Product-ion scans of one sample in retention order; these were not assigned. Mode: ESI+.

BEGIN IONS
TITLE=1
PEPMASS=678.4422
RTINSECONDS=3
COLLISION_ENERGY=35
105.970 91
171.064 86
299.991 91
317.952 100
336.285 98
END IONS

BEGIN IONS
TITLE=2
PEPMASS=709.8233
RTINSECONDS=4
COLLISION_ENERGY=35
89.060 94
133.086 100
177.113 88
430.414 52
496.272 78
510.345 60
511.651 57
608.396 99
END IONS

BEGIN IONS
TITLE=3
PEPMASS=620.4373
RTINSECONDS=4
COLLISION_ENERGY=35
78.070 10
89.060 27
121.064 13
124.120 10
133.086 30
223.907 11
233.189 18
277.216 38
316.983 12
491.284 20
603.409 31
620.441 100
END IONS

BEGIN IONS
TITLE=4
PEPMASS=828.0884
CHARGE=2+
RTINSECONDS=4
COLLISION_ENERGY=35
158.941 5
166.903 5
173.462 100
326.130 6
340.075 7
344.231 8
368.124 7
383.509 7
400.701 7
415.831 8
468.632 10
621.132 7
953.458 8
1059.395 8
1132.502 7
1265.561 8
1461.766 9
END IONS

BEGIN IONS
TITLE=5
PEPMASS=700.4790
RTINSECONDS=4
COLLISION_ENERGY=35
85.006 24
89.060 100
133.087 62
177.113 26
260.067 22
421.692 22
458.316 27
473.401 21
509.350 23
END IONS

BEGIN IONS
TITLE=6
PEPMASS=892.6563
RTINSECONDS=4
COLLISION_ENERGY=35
129.088 49
133.086 100
177.112 60
215.905 59
258.793 69
498.878 70
504.795 71
603.653 68
810.260 76
890.914 71
END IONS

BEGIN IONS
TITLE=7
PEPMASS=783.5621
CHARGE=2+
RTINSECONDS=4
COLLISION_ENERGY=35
133.086 22
138.527 13
161.924 12
173.457 100
173.467 45
195.653 17
316.418 15
331.369 16
341.219 16
364.413 18
483.130 14
607.066 19
815.401 16
1127.512 16
1210.025 16
1403.423 16
1421.986 17
1494.729 17
1509.723 18
1522.041 20
END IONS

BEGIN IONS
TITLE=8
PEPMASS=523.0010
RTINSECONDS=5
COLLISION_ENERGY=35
87.073 54
89.060 100
108.059 48
200.183 52
245.259 60
251.891 54
386.103 53
409.450 53
424.014 59
485.550 75
END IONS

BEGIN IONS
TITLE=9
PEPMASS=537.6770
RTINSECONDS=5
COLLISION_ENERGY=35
75.980 50
89.060 100
127.074 55
146.079 52
148.037 53
151.200 62
167.963 62
253.240 56
261.740 57
280.332 56
342.024 66
END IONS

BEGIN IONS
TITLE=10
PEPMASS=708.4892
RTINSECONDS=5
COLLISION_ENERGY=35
89.060 17
133.086 16
151.154 10
156.806 11
170.857 10
177.113 14
189.810 13
212.128 10
277.218 18
285.226 10
358.846 9
383.144 30
409.494 11
436.705 10
439.207 28
495.270 52
551.330 29
572.200 11
607.395 44
663.458 44
708.498 100
END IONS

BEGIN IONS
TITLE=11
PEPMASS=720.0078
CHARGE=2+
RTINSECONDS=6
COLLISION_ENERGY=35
133.086 7
134.101 6
135.499 6
135.976 6
137.239 6
148.879 6
161.038 6
173.460 100
200.674 7
215.238 7
286.462 7
484.805 8
1317.007 8
END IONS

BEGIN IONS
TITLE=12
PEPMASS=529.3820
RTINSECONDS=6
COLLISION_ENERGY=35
80.877 33
89.060 100
100.883 28
235.839 33
296.834 31
323.382 34
END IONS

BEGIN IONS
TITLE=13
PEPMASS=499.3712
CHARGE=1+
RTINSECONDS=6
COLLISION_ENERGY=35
86.914 44
89.060 100
95.085 41
164.920 63
294.879 81
328.983 48
371.898 44
445.335 47
END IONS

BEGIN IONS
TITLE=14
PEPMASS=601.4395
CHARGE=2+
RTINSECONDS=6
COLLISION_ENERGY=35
111.792 9
125.901 9
133.086 53
138.247 10
144.049 10
152.140 12
167.869 12
173.456 61
173.465 100
191.497 11
343.943 12
573.161 15
667.885 13
773.572 15
END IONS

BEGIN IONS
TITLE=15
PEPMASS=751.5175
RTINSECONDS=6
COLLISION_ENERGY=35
85.106 5
85.997 5
99.022 6
100.984 8
108.931 8
134.930 9
143.939 9
216.083 11
448.221 12
499.527 15
524.014 13
528.071 12
751.517 100
END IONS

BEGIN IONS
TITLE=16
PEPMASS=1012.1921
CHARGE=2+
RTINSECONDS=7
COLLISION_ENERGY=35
156.157 7
166.424 7
171.905 7
173.463 100
178.465 8
197.955 9
228.262 9
304.602 9
379.192 9
456.105 9
505.525 8
617.764 9
784.484 9
794.981 10
872.461 9
1347.367 9
1577.079 12
1853.337 9
1964.364 9
END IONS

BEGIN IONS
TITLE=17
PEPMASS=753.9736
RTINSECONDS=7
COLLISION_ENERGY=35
87.044 33
89.060 68
103.946 33
133.086 100
140.177 45
158.028 52
174.946 53
238.231 55
277.327 61
281.736 67
389.865 55
END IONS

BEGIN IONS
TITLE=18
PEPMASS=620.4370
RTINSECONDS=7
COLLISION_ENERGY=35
89.059 25
91.968 8
102.119 8
121.065 11
133.085 18
141.913 9
177.112 12
233.189 11
277.216 30
286.207 8
290.104 9
309.675 10
491.284 11
603.410 29
620.441 100
END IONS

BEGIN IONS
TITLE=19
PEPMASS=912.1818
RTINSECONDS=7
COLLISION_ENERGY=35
125.104 56
142.074 56
170.192 74
181.015 78
187.138 82
194.881 71
201.795 72
288.753 83
326.835 82
443.885 93
549.426 82
626.050 84
647.840 100
690.341 82
808.219 88
878.767 91
END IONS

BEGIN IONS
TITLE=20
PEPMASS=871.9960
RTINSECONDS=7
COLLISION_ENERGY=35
105.102 70
126.911 60
140.004 63
148.965 70
183.779 77
221.048 73
246.089 80
247.989 79
284.792 98
354.284 92
710.203 100
END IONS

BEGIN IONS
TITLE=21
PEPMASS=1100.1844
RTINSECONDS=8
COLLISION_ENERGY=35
131.088 58
160.988 75
217.911 75
242.191 85
296.807 74
349.873 80
444.515 81
445.095 97
483.660 90
824.458 89
904.353 100
924.392 84
END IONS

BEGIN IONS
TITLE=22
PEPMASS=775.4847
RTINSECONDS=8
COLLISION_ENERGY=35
87.044 64
89.060 82
131.041 66
135.888 65
181.046 85
195.830 91
252.947 85
252.987 100
255.771 88
368.203 89
435.889 92
552.047 98
END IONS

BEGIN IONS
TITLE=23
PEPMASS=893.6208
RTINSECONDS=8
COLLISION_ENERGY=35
158.915 75
169.159 84
187.190 86
188.958 93
249.138 89
276.919 100
END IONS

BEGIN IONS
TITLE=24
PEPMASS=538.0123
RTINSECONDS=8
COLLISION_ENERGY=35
85.948 44
89.060 100
125.925 50
133.086 53
168.153 44
179.858 55
194.048 54
406.691 59
421.055 47
531.408 56
END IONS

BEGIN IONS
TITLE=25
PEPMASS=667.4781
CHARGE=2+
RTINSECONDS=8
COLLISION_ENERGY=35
118.784 16
133.086 83
143.411 13
146.624 16
147.332 23
147.342 19
147.352 51
147.362 53
147.372 21
173.455 30
173.464 100
177.112 33
183.594 16
211.241 16
236.844 16
237.070 17
239.257 19
241.516 20
402.286 20
567.909 20
1142.801 27
END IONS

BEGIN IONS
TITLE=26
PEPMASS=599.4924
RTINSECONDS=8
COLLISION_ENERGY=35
87.044 29
89.059 59
133.086 58
177.111 31
386.961 24
392.124 25
471.262 22
496.454 22
507.086 22
550.416 21
599.493 100
END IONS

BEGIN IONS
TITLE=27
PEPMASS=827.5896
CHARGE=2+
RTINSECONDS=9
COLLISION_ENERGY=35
141.717 9
148.296 7
149.407 7
160.392 7
171.548 8
171.559 7
173.454 34
173.464 100
208.044 9
407.037 10
439.056 9
498.598 9
560.806 10
1147.763 10
1421.273 13
END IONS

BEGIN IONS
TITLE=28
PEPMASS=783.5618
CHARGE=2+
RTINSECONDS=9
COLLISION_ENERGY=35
133.086 11
139.577 8
173.461 100
177.111 10
199.054 9
206.305 10
212.551 9
229.691 11
231.051 10
241.175 10
292.655 13
293.355 12
430.587 11
492.096 12
611.079 12
642.911 12
724.505 14
838.432 13
1211.367 15
1325.903 14
1522.056 14
END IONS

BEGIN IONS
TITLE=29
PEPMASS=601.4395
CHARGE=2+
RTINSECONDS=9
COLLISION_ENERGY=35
111.751 6
114.423 6
121.247 7
131.322 7
133.086 47
134.089 14
140.187 8
143.206 6
173.462 100
177.112 26
178.140 7
202.276 9
221.139 12
299.362 9
455.816 10
657.074 11
848.083 11
958.630 9
END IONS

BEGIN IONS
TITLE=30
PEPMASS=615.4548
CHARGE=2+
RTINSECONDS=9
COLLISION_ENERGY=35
133.086 21
135.522 10
147.330 10
147.340 15
147.350 18
147.359 39
147.370 17
147.379 16
147.389 10
147.398 9
147.425 9
156.505 10
158.933 11
160.397 11
173.462 100
251.725 14
257.447 14
328.083 13
396.721 16
524.010 14
575.380 12
683.710 12
794.377 14
END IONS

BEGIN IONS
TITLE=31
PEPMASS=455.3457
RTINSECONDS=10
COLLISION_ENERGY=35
71.989 36
88.087 36
89.059 100
132.054 36
138.829 37
191.013 38
196.040 38
209.158 38
227.853 37
283.176 38
305.907 39
402.948 42
END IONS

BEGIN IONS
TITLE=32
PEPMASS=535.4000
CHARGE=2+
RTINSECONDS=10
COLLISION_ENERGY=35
110.060 5
111.371 8
114.578 6
115.242 5
122.449 6
133.086 46
135.688 6
138.867 6
147.812 7
157.347 7
173.463 100
177.112 18
186.749 8
188.102 8
221.138 8
234.626 9
275.577 9
318.422 10
318.470 9
319.890 8
406.751 10
508.485 9
552.439 10
1069.431 9
END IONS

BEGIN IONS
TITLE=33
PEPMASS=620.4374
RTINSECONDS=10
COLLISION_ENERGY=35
88.063 14
89.060 43
133.086 34
147.080 20
233.190 20
244.188 15
277.216 43
321.241 15
464.986 14
539.161 15
542.974 17
597.694 15
603.410 32
620.440 100
END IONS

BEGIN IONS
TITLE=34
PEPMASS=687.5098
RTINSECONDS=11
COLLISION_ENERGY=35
80.873 30
89.059 100
133.086 49
152.843 28
174.091 39
259.798 31
369.955 33
397.981 32
475.534 35
END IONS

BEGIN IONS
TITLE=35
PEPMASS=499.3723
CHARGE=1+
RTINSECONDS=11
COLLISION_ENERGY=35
78.070 41
89.060 82
105.962 41
107.139 37
133.086 53
137.893 40
154.161 38
164.920 100
175.878 41
227.075 39
231.834 44
273.328 42
406.816 43
446.001 47
481.963 37
END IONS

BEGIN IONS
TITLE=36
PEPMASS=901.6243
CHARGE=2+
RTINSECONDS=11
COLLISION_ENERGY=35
147.300 8
155.319 6
173.460 100
184.146 6
197.872 7
210.979 7
217.160 9
313.641 9
340.273 8
406.682 10
437.838 8
553.167 9
664.033 10
673.444 8
1092.247 9
1127.014 10
1133.899 8
1135.870 9
1528.507 9
END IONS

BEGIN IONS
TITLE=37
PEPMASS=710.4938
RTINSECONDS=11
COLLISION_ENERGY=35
87.044 73
89.060 100
133.086 87
170.121 61
186.156 58
202.171 60
212.813 57
485.664 76
494.528 62
END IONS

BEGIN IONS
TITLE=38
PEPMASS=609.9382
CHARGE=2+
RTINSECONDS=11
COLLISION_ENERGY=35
113.408 10
124.992 10
125.884 10
129.635 12
133.086 12
145.300 11
147.338 14
147.347 15
147.357 47
147.367 22
147.377 23
147.385 11
161.875 11
162.195 11
170.033 12
173.459 100
191.422 14
202.530 13
216.076 12
223.634 13
243.075 13
246.351 14
307.339 16
470.720 14
593.660 16
768.750 17
826.319 17
1117.641 18
END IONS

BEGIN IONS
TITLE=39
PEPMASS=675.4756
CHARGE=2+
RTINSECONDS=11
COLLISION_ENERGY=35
127.536 8
147.700 9
161.462 9
173.455 30
173.464 100
174.172 9
304.721 11
357.382 14
368.793 11
501.553 11
END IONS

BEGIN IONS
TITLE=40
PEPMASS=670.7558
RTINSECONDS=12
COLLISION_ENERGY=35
82.991 83
293.182 100
298.183 85
614.662 89
END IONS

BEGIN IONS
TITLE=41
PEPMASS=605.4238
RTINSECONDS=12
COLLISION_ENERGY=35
164.908 9
208.801 8
299.011 9
369.753 10
437.903 10
449.470 9
524.655 12
543.692 9
574.111 13
605.423 100
END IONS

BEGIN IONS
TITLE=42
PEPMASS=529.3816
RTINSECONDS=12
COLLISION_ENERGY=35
71.086 44
89.060 100
104.949 41
133.085 50
143.913 43
153.182 44
158.206 43
221.953 39
291.296 47
338.766 43
END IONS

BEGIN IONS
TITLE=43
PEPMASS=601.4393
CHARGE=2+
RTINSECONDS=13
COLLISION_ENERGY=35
111.106 7
113.791 7
118.647 8
126.197 9
133.086 48
140.019 8
153.496 10
157.014 9
158.553 10
173.455 39
173.465 100
177.112 20
207.352 12
207.764 12
227.196 12
248.951 11
376.072 11
407.544 12
416.263 12
417.261 20
424.620 13
429.941 12
556.639 13
619.387 14
892.419 14
1091.258 13
END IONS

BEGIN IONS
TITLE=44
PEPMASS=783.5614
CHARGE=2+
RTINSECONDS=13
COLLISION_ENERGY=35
135.820 15
139.440 14
142.757 14
143.351 14
172.029 16
173.458 100
183.311 18
240.575 16
247.267 16
285.093 19
303.649 19
331.907 17
657.731 23
671.578 19
901.094 18
1122.824 20
1242.651 23
1264.668 20
1267.645 21
END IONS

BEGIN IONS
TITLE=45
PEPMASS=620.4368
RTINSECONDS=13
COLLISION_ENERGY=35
89.060 30
121.064 17
133.086 34
162.973 14
162.986 15
166.057 15
205.978 20
233.191 21
277.216 24
321.246 15
345.829 16
494.176 17
603.409 33
620.441 100
END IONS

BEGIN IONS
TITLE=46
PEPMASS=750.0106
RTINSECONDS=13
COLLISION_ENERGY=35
87.987 49
89.059 98
89.929 34
99.109 48
133.086 100
137.154 71
255.988 74
350.228 83
731.903 91
END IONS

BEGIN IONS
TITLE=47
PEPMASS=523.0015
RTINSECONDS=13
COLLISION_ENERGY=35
74.002 67
89.060 100
133.086 88
166.895 64
359.084 67
END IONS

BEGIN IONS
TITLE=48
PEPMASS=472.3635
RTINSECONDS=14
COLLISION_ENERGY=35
83.117 83
103.039 86
111.119 79
196.173 82
209.989 82
241.001 92
283.343 98
376.395 100
379.747 93
END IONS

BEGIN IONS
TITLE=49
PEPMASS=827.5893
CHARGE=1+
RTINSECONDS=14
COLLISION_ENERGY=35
88.977 56
89.059 68
94.991 44
102.953 65
119.898 66
147.048 62
200.801 77
355.368 96
358.164 99
507.403 100
669.099 93
END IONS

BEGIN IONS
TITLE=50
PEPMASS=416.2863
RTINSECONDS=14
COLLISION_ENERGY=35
73.028 86
133.086 100
310.355 60
336.870 57
371.227 83
END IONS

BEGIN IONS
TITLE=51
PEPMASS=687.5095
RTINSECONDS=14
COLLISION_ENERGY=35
89.060 100
117.843 43
133.086 64
189.004 44
219.813 48
236.998 51
448.531 51
END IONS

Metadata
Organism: Homo sapiens
Acquired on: Obitrap ID-X Tribrid
Sample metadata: material: tibial bone; method: reversed-phase C18, positive ESI, lipidomics; time: 2-10 days (fresh, pre-placement); clinical group: deceased body donor; decomposition stage: Fresh
Data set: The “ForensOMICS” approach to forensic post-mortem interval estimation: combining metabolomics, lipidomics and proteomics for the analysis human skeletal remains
